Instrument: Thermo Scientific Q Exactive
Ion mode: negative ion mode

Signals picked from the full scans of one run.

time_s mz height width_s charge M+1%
64 142.925 1.4e5 5 - -
64 204.942 6.4e4 4 - -
64 134.895 5.5e4 3 - -
64 101.981 3.7e4 2 - -
65 161.936 2.3e5 5 - -
65 143.916 2.2e5 4 - -
66 117.929 3.1e5 8 - -
66 156.945 6.0e4 4 - -
67 598.130 2.6e5 3 - -
67 672.149 2.2e5 2 1 49
67 464.303 1.5e5 2 - -
67 114.934 1.3e5 8 - -
67 746.167 1.2e5 3 - -
67 722.599 2.8e5 3 - -
67 443.319 1.8e5 8 - -
67 671.107 1.6e5 5 - -
67 441.303 1.3e5 7 - -
67 524.111 1.1e5 3 - -
67 379.197 9.6e4 7 - -
67 484.213 9.3e4 5 - -
67 479.338 9.1e4 6 - -
68 150.009 3.5e5 7 - -
68 483.222 2.4e5 4 - -
68 655.421 1.9e5 7 - -
68 484.305 1.8e5 5 - -
68 621.110 1.6e5 2 - -
68 418.051 1.6e5 6 - -
68 283.111 1.5e5 3 - -
68 433.140 1.4e5 6 - -
68 713.574 1.3e5 5 - -
68 865.501 1.2e5 3 - -
68 735.118 1.2e5 3 - -
68 91.957 1.1e5 5 - -
68 463.095 1.0e5 4 - -
68 118.927 7.9e4 6 - -
68 100.737 6.8e4 5 - -
68 321.210 3.1e5 5 - -
68 265.075 2.3e5 10 - -
68 205.160 2.2e5 7 - -
68 543.082 1.8e5 5 - -
68 543.296 1.2e5 4 - -
68 226.007 1.2e5 8 - -
68 226.025 1.1e5 6 - -
68 317.072 6.5e4 4 - -
69 455.191 3.3e5 6 - -
69 410.222 2.9e5 12 - -
69 74.990 2.2e5 6 - -
69 581.049 1.5e5 6 - -
69 236.096 1.4e5 8 - -
69 396.278 1.1e5 5 - -
69 247.044 8.4e4 2 - -
69 279.163 3.6e5 4 - -
69 607.094 3.3e5 6 - -
69 427.287 3.0e5 11 - -
69 316.075 2.7e5 6 - -
69 167.020 2.6e5 5 - -
69 404.309 2.6e5 7 - -
69 395.244 2.0e5 7 - -
69 479.070 1.6e5 4 - -
69 412.219 1.4e5 4 - -
69 669.163 1.3e5 5 - -
69 372.275 1.3e5 6 - -
70 507.030 2.9e5 5 1 35
70 376.252 2.4e5 7 - -
70 413.272 2.3e5 9 - -
70 389.076 2.2e5 5 - -
70 431.032 2.0e5 5 - -
70 92.022 1.2e5 3 - -
70 445.084 1.2e5 4 - -
70 300.030 1.2e5 6 - -
70 493.085 1.1e5 3 - -
70 653.301 9.6e4 4 - -
70 337.205 9.4e4 4 - -
71 250.145 3.1e5 7 - -
71 415.288 2.7e5 7 - -
71 357.014 2.6e5 7 - -
71 301.023 2.4e5 6 - -
71 672.137 2.4e5 5 - -
71 864.576 2.4e5 4 - -
71 375.025 2.2e5 6 - -
71 413.291 2.1e5 6 1 41
71 376.271 1.7e5 5 - -
71 507.085 1.6e5 5 - -
71 449.043 1.6e5 6 - -
71 685.543 1.5e5 5 - -
71 353.200 1.5e5 2 - -
71 467.244 1.4e5 5 - -
71 420.250 1.3e5 5 - -
71 412.343 1.2e5 5 - -
71 511.043 1.1e5 3 - -
71 433.012 3.3e5 5 - -
71 343.171 3.1e5 8 - -
71 466.302 2.6e5 5 - -
71 405.286 2.6e5 3 - -
71 309.174 2.4e5 4 - -
71 443.247 2.1e5 4 - -
71 451.306 1.7e5 7 - -
71 339.327 1.5e5 4 - -
71 352.213 1.4e5 5 - -
71 282.995 1.2e5 5 - -
